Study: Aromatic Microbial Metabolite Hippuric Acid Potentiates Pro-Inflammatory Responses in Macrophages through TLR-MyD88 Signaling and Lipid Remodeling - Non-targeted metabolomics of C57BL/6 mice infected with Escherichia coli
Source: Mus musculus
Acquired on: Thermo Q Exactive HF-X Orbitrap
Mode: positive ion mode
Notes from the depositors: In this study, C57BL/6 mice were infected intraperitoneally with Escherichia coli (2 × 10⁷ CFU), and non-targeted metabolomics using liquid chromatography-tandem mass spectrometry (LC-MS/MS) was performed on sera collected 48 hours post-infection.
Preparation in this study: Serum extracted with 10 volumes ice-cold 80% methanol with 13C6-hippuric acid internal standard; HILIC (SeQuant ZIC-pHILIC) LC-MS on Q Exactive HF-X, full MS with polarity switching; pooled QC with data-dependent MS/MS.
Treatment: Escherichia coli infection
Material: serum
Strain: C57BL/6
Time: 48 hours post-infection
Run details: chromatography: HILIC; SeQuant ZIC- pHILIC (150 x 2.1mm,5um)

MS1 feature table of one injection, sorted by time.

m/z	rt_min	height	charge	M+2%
332.1518	3.33	3.9e6	1	-
242.1005	3.33	3.2e6	1	-
246.1150	3.33	1.5e6	1	-
55.0288	3.33	1.0e6	-	-
331.1553	3.33	9.0e5	-	-
323.1819	3.33	7.2e5	-	-
53.0231	3.33	6.3e5	-	-
349.1784	3.33	6.3e5	-	-
196.0809	3.33	3.7e5	-	-
228.1044	3.33	3.0e5	-	-
168.0330	3.35	8.6e5	-	-
324.0923	3.35	7.4e5	-	-
74.0603	3.35	3.6e5	-	-
614.3471	3.37	6.7e5	1	-
221.1157	3.37	3.9e5	-	-
190.0150	3.37	3.8e5	-	-
245.1186	3.37	3.7e5	-	-
220.1267	3.37	3.5e5	-	-
171.1497	3.39	5.1e6	-	-
212.0899	3.39	4.8e5	-	-
173.0675	3.41	5.0e5	-	-
280.1550	3.41	3.0e5	-	-
245.1502	3.43	1.3e6	-	-
171.1497	3.45	5.8e6	1	-
220.1366	3.45	1.1e6	1	-
126.0224	3.45	7.5e5	-	-
286.1039	3.45	6.3e5	-	-
203.1109	3.45	5.7e5	-	-
112.0509	3.45	4.6e5	-	-
168.0694	3.45	3.6e5	-	-
286.3110	3.46	5.3e5	-	-
249.0723	3.46	4.5e5	-	-
212.0909	3.46	4.4e5	-	-
317.1397	3.46	2.9e5	-	-
154.0615	3.48	7.1e5	-	-
614.8485	3.50	5.0e5	-	-
318.1361	3.52	1.0e6	-	-
240.1025	3.54	1.1e6	1	-
283.1043	3.54	3.8e5	-	-
151.0619	3.56	7.3e5	-	-
